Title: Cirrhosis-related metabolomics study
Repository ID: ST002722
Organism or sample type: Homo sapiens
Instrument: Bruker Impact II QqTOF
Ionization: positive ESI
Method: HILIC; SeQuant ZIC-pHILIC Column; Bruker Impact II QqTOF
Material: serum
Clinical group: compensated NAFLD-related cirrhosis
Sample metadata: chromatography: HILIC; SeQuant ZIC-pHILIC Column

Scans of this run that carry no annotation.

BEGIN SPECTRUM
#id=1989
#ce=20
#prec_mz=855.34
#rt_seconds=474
> 402.19 <1.000>
> 403.20 <0.253>
> 855.34 <0.197>
END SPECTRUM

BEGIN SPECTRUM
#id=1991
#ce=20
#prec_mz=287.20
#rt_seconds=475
> 144.11 <1.000>
> 145.11 <0.067>
> 287.20 <0.036>
END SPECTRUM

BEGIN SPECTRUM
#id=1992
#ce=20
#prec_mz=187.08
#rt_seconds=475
> 76.04 <0.114>
> 84.05 <1.000>
> 85.05 <0.045>
> 99.06 <0.040>
> 130.05 <0.063>
END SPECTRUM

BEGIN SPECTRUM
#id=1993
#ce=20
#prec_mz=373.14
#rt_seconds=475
> 76.04 <0.130>
> 84.05 <0.345>
> 187.08 <1.000>
END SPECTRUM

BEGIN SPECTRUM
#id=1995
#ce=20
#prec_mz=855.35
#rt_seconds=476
> 204.09 <0.351>
> 402.19 <1.000>
> 403.20 <0.286>
> 855.35 <0.215>
END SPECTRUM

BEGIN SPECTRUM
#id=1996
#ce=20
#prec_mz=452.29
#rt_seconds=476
> 81.07 <0.090>
> 95.09 <0.090>
> 98.99 <0.219>
> 109.11 <0.121>
> 121.07 <0.198>
> 155.02 <0.691>
> 173.03 <0.233>
> 245.23 <0.128>
> 263.24 <0.384>
> 265.26 <0.122>
> 337.28 <1.000>
> 338.28 <0.251>
> 339.30 <0.406>
> 340.30 <0.117>
> 417.25 <0.604>
> 418.25 <0.170>
> 419.26 <0.366>
> 420.27 <0.083>
END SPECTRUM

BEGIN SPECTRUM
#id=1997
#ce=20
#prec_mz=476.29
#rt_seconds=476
> 98.99 <0.679>
> 173.03 <0.562>
> 287.24 <1.000>
> 289.26 <0.390>
> 361.28 <0.524>
> 363.30 <0.579>
> 441.25 <0.405>
END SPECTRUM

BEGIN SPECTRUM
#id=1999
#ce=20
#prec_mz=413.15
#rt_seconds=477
> 155.02 <1.000>
> 313.28 <0.899>
END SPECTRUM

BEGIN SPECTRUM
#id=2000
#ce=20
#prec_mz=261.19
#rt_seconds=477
> 118.09 <0.224>
> 130.05 <0.200>
> 144.11 <1.000>
END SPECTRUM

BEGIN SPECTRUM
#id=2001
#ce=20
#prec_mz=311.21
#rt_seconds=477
> 187.08 <1.000>
END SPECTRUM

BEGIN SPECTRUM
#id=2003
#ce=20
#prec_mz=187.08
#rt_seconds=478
> 76.04 <0.149>
> 84.05 <1.000>
> 85.05 <0.040>
> 99.06 <0.032>
> 187.08 <0.032>
END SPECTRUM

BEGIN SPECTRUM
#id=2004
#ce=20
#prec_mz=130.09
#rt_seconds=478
> 82.07 <0.037>
> 84.05 <0.242>
> 84.08 <1.000>
> 85.09 <0.060>
> 130.09 <0.222>
END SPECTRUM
